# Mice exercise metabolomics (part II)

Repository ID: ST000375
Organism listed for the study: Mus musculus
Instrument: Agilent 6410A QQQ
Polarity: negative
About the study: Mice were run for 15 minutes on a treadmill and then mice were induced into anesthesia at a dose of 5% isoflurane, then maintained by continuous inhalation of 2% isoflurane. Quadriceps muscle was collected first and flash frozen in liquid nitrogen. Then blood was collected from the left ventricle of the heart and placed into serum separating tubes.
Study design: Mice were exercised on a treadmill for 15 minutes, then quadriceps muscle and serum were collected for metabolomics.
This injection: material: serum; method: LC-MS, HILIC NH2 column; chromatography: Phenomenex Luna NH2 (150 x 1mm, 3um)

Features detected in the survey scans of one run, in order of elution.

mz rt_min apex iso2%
806.999 28.01 6.6e2 -
197.816 28.03 1.4e3 -
195.040 28.03 7.5e2 -
273.890 28.03 7.0e2 -
311.915 28.04 1.1e3 -
299.825 28.04 8.6e2 -
331.924 28.04 7.6e2 -
134.904 28.06 1.7e3 -
199.180 28.06 1.0e3 -
259.930 28.06 8.6e2 -
219.854 28.06 8.6e2 -
325.024 28.08 1.7e3 -
250.986 28.08 7.9e2 -
199.815 28.09 9.5e2 -
330.977 28.09 9.2e2 -
241.224 28.09 7.1e2 -
270.945 28.09 6.9e2 -
272.891 28.11 2.2e3 -
287.921 28.11 1.9e3 -
293.184 28.13 7.9e2 -
211.070 28.13 6.7e2 -
257.930 28.14 1.2e3 -
235.186 28.16 1.7e3 -
227.207 28.16 1.6e3 -
214.919 28.16 1.2e3 -
1040.038 28.16 9.6e2 -
339.040 28.16 9.6e2 -
196.908 28.19 1.3e3 -
297.827 28.19 1.1e3 -
337.904 28.19 9.1e2 -
198.960 28.19 7.3e2 -
503.274 28.19 6.8e2 -
195.815 28.21 1.2e3 -
129.097 28.21 9.2e2 -
287.917 28.23 1.8e3 -
174.063 28.24 9.3e2 -
211.935 28.24 8.0e2 -
209.938 28.26 2.0e3 -
199.807 28.26 1.2e3 -
350.866 28.26 8.4e2 -
544.967 28.26 6.7e2 -
209.941 28.28 1.9e3 -
134.902 28.28 1.7e3 -
173.963 28.28 1.4e3 -
199.176 28.28 1.4e3 -
209.070 28.28 1.1e3 -
263.062 28.28 9.0e2 -
280.990 28.28 8.9e2 -
160.848 28.28 8.0e2 -
268.903 28.28 7.6e2 -
313.913 28.28 7.3e2 -
121.035 28.29 1.1e3 -
199.810 28.29 9.9e2 -
273.890 28.29 8.1e2 -
330.923 28.31 2.2e3 -
285.103 28.31 2.0e3 -
257.823 28.31 1.0e3 -
366.896 28.31 8.9e2 -
291.102 28.31 6.6e2 -
235.188 28.33 1.6e3 -
174.066 28.33 9.9e2 -
268.162 28.33 8.4e2 -
266.155 28.33 7.4e2 -
195.037 28.33 7.1e2 -
293.182 28.33 7.1e2 -
177.046 28.34 1.0e3 -
329.097 28.34 6.8e2 -
331.100 28.34 6.8e2 -
171.144 28.36 1.9e3 -
257.827 28.36 1.2e3 -
806.989 28.36 7.8e2 -
352.862 28.36 7.6e2 -
880.024 28.36 6.7e2 -
325.026 28.38 1.5e3 -
314.913 28.38 1.1e3 -
327.025 28.38 7.5e2 -
274.886 28.38 7.5e2 -
330.082 28.38 7.0e2 -
219.851 28.39 1.0e3 -
289.913 28.39 8.9e2 -
335.904 28.39 7.3e2 -
195.912 28.39 6.8e2 -
326.034 28.39 6.7e2 -
209.074 28.41 9.4e2 -
275.112 28.43 7.0e2 -
248.050 28.44 1.1e3 -
271.090 28.44 7.0e2 -
501.270 28.44 7.0e2 -
174.962 28.46 1.5e3 -
253.024 28.46 9.9e2 -
116.934 28.46 7.7e2 -
494.971 28.48 9.1e2 -
160.846 28.48 7.8e2 -
345.095 28.48 6.6e2 -
193.059 28.51 1.8e3 -
177.042 28.51 1.1e3 -
290.909 28.51 6.8e2 -
285.105 28.53 2.1e3 -
314.909 28.53 1.4e3 -
199.174 28.53 1.3e3 -
274.889 28.53 7.8e2 -
332.922 28.54 1.2e3 -
274.055 28.54 9.2e2 -
174.959 28.56 1.1e3 -
350.860 28.56 7.9e2 -
273.886 28.56 7.1e2 -
644.961 28.56 6.9e2 -
417.078 28.58 1.0e3 -
263.060 28.59 1.1e3 -
143.112 28.63 1.9e3 -
345.093 28.63 7.3e2 -
130.997 28.63 7.1e2 -
259.924 28.64 7.9e2 -
185.159 28.64 7.2e2 -
195.913 28.64 6.6e2 -
134.900 28.66 2.0e3 -
366.892 28.66 1.1e3 -
176.901 28.66 8.9e2 -
313.910 28.68 7.1e2 -
248.048 28.69 1.1e3 -
335.910 28.69 9.9e2 -
334.152 28.69 7.7e2 -
177.047 28.71 1.2e3 -
234.006 28.73 1.0e3 -
292.899 28.74 1.5e3 -
173.965 28.74 1.1e3 -
241.226 28.74 8.4e2 -
195.039 28.74 7.6e2 -
171.143 28.76 2.1e3 -
487.285 28.76 7.9e2 -
270.941 28.76 7.3e2 -
171.109 28.76 7.0e2 -
193.062 28.78 1.4e3 -
211.938 28.78 1.0e3 -
280.990 28.78 8.9e2 -
705.996 28.78 6.7e2 -
329.103 28.78 6.6e2 -
227.208 28.79 1.7e3 -
173.961 28.79 1.4e3 -
209.074 28.79 1.1e3 -
255.828 28.79 1.0e3 -
271.160 28.79 7.4e2 -
116.932 28.79 6.6e2 -
314.911 28.81 1.3e3 -
275.111 28.83 6.8e2 -
287.915 28.84 1.7e3 -
174.962 28.84 1.3e3 -
214.919 28.84 1.3e3 -
174.064 28.84 8.5e2 -
327.023 28.86 9.0e2 -
352.859 28.86 8.2e2 -
417.078 28.88 1.3e3 -
330.979 28.88 1.1e3 -
1040.038 28.88 1.1e3 -
259.924 28.88 8.3e2 -
350.864 28.88 8.1e2 -
594.963 28.88 7.3e2 -
192.074 28.89 7.2e2 -
248.049 28.91 1.2e3 -
332.920 28.91 9.9e2 -
271.165 28.91 7.7e2 -
352.863 28.91 6.9e2 -
330.922 28.93 2.0e3 -
311.913 28.93 9.5e2 -
297.826 28.93 7.9e2 -
260.923 28.94 7.4e2 -
160.846 28.94 7.3e2 -
233.049 28.94 7.0e2 -
394.980 28.96 8.5e2 -
253.021 28.96 8.3e2 -
329.095 28.96 7.4e2 -
350.860 28.96 7.0e2 -
268.907 28.96 6.7e2 -
193.058 28.98 1.9e3 -
292.895 28.98 1.6e3 -
310.905 28.98 1.1e3 -
257.930 28.98 1.0e3 -
366.890 28.98 7.1e2 -
155.949 28.98 7.0e2 -
326.034 28.98 6.8e2 -
212.935 28.98 6.8e2 -
276.935 28.98 6.6e2 -
339.037 28.99 1.4e3 -
268.158 28.99 7.6e2 -
474.842 29.01 6.8e2 -
997.014 29.03 1.1e3 -
274.884 29.03 8.2e2 -
880.018 29.03 7.3e2 -
208.074 29.04 1.8e3 -
280.987 29.04 1.1e3 -
330.975 29.06 1.0e3 -
185.157 29.06 8.0e2 -
352.858 29.06 7.4e2 -
211.933 29.06 7.1e2 -
227.204 29.08 1.7e3 -
129.093 29.08 1.0e3 -
338.898 29.08 7.0e2 -
121.035 29.09 1.1e3 -
261.060 29.11 2.2e3 -
313.912 29.11 8.4e2 -
290.912 29.11 7.4e2 -
855.979 29.11 6.6e2 -
257.927 29.13 1.1e3 -
345.092 29.13 7.5e2 -
230.991 29.14 1.0e3 -
197.809 29.16 1.7e3 -
209.936 29.16 1.6e3 -
199.177 29.21 1.5e3 -
196.908 29.21 1.2e3 -
313.917 29.21 6.7e2 -
230.992 29.23 1.0e3 -
350.865 29.23 8.3e2 -
271.092 29.23 7.4e2 -
234.930 29.24 2.2e3 -
136.943 29.24 1.5e3 -
211.939 29.24 1.2e3 -
293.181 29.24 1.0e3 -
335.911 29.24 7.0e2 -
297.830 29.24 6.9e2 -
329.100 29.24 6.7e2 -
272.887 29.26 2.2e3 -
439.114 29.26 6.8e2 -
177.049 29.28 1.4e3 -
115.083 29.28 1.3e3 -
256.244 29.28 1.3e3 -
174.963 29.28 9.1e2 -
196.911 29.28 7.9e2 -
259.929 29.28 7.6e2 -
241.224 29.28 7.5e2 -
268.904 29.28 7.2e2 -
227.209 29.29 1.7e3 -
310.908 29.29 1.0e3 -
129.098 29.29 8.0e2 -
160.847 29.29 7.5e2 -
644.963 29.29 7.2e2 -
275.113 29.29 7.2e2 -
314.913 29.31 1.3e3 -
209.074 29.31 1.1e3 -
146.029 29.31 6.7e2 -
256.239 29.33 1.2e3 -
417.078 29.33 1.2e3 -
227.205 29.34 1.8e3 -
744.955 29.34 9.7e2 -
195.038 29.34 8.3e2 -
116.932 29.34 6.8e2 -
287.915 29.36 1.4e3 -
195.817 29.36 1.4e3 -
199.174 29.36 1.4e3 -
257.822 29.36 8.3e2 -
297.826 29.36 7.1e2 -
141.022 29.36 6.6e2 -
177.041 29.38 1.0e3 -
257.930 29.38 9.1e2 -
255.828 29.38 7.1e2 -
356.999 29.38 7.0e2 -
234.006 29.39 8.3e2 -
230.988 29.39 7.6e2 -
190.021 29.39 7.3e2 -
173.959 29.41 1.1e3 -
199.807 29.41 1.1e3 -
180.994 29.41 8.6e2 -
335.904 29.41 6.6e2 -
197.812 29.43 1.9e3 -
209.070 29.43 9.4e2 -
174.061 29.43 7.1e2 -
195.813 29.44 1.7e3 -
274.884 29.44 7.2e2 -
174.958 29.46 1.1e3 -
115.084 29.49 1.4e3 -
160.845 29.49 7.7e2 -
274.888 29.49 7.5e2 -
325.022 29.51 1.5e3 -
136.939 29.51 1.4e3 -
257.926 29.51 1.1e3 -
271.161 29.51 1.1e3 -
396.869 29.51 1.1e3 -
162.842 29.51 7.8e2 -
130.998 29.51 7.8e2 -
276.934 29.51 7.4e2 -
330.925 29.53 2.0e3 -
208.079 29.53 1.9e3 -
227.209 29.53 1.5e3 -
199.178 29.53 1.4e3 -
136.944 29.53 1.3e3 -
174.963 29.53 9.8e2 -
345.091 29.53 7.5e2 -
190.020 29.53 7.0e2 -
180.998 29.53 6.7e2 -
329.926 29.53 6.7e2 -
330.982 29.54 1.2e3 -
997.013 29.54 1.1e3 -
417.075 29.56 1.3e3 -
337.902 29.56 1.0e3 -
241.219 29.56 7.0e2 -
365.035 29.56 6.8e2 -
287.919 29.58 1.7e3 -
209.075 29.58 9.6e2 -
174.064 29.58 7.5e2 -
260.927 29.58 6.7e2 -
180.992 29.59 6.9e2 -
350.861 29.59 6.6e2 -
444.978 29.61 1.1e3 -
193.059 29.63 1.9e3 -
263.059 29.63 1.3e3 -
129.094 29.63 1.3e3 -
314.907 29.63 1.1e3 -
257.929 29.63 1.1e3 -
293.179 29.63 8.1e2 -
311.915 29.64 8.7e2 -
198.956 29.64 7.0e2 -
173.962 29.66 9.5e2 -
260.923 29.68 7.8e2 -
177.046 29.69 1.1e3 -
330.977 29.69 1.1e3 -
313.912 29.69 7.5e2 -
185.159 29.69 7.1e2 -
275.107 29.71 9.2e2 -
335.907 29.71 8.5e2 -
544.975 29.71 7.4e2 -
121.033 29.73 1.3e3 -
314.912 29.73 1.2e3 -
136.895 29.74 7.9e2 -
271.094 29.74 7.3e2 -
143.115 29.76 1.7e3 -
366.892 29.76 7.8e2 -
195.910 29.76 7.4e2 -
293.183 29.76 7.2e2 -
234.008 29.78 8.8e2 -
430.978 29.78 7.2e2 -
134.898 29.79 1.9e3 -
199.176 29.79 1.3e3 -
121.036 29.79 9.7e2 -
806.990 29.79 8.8e2 -
193.060 29.81 1.7e3 -
171.145 29.81 1.5e3 -
380.981 29.81 6.7e2 -
233.931 29.83 2.0e3 -
177.043 29.83 9.6e2 -
136.941 29.84 1.3e3 -
174.962 29.84 9.5e2 -
162.842 29.84 6.7e2 -
241.220 29.84 6.6e2 -
289.913 29.86 7.7e2 -
129.094 29.88 1.0e3 -
130.996 29.88 9.5e2 -
327.019 29.88 7.4e2 -
190.017 29.88 7.3e2 -
180.994 29.88 7.2e2 -
855.983 29.88 7.2e2 -
334.148 29.88 6.9e2 -
171.141 29.89 2.0e3 -
195.816 29.89 1.7e3 -
248.048 29.89 1.2e3 -
494.972 29.89 9.1e2 -
271.088 29.91 8.6e2 -
968.001 29.91 7.7e2 -
198.958 29.91 7.7e2 -
337.905 29.93 7.4e2 -
316.068 29.93 6.7e2 -
234.924 29.94 2.0e3 -
339.039 29.94 1.5e3 -
287.914 29.94 1.4e3 -
330.085 29.94 7.2e2 -
330.923 29.96 2.0e3 -
136.892 29.96 7.6e2 -
173.962 29.98 1.2e3 -
248.050 29.99 1.1e3 -
241.221 30.03 7.0e2 -
263.058 30.04 1.3e3 -
594.965 30.04 8.7e2 -
257.823 30.04 7.1e2 -
199.173 30.06 1.3e3 -
214.917 30.06 1.1e3 -
211.933 30.06 7.6e2 -
352.857 30.06 7.4e2 -
180.994 30.08 8.5e2 -
276.934 30.08 8.2e2 -
345.092 30.08 7.7e2 -
195.036 30.08 7.3e2 -
337.898 30.08 6.8e2 -
212.935 30.09 7.9e2 -
233.931 30.11 2.0e3 -
227.204 30.11 1.7e3 -
174.961 30.11 8.0e2 -
350.864 30.11 7.9e2 -
366.890 30.13 6.7e2 -
199.807 30.14 1.2e3 -
234.009 30.14 9.3e2 -
195.817 30.16 1.8e3 -
208.078 30.16 1.6e3 -
241.225 30.16 9.2e2 -
136.942 30.18 1.3e3 -
744.954 30.18 1.0e3 -
347.105 30.18 6.7e2 -
234.927 30.19 1.9e3 -
325.023 30.19 1.6e3 -
444.978 30.19 7.8e2 -
289.913 30.19 7.4e2 -
235.188 30.21 1.3e3 -
248.051 30.21 1.2e3 -
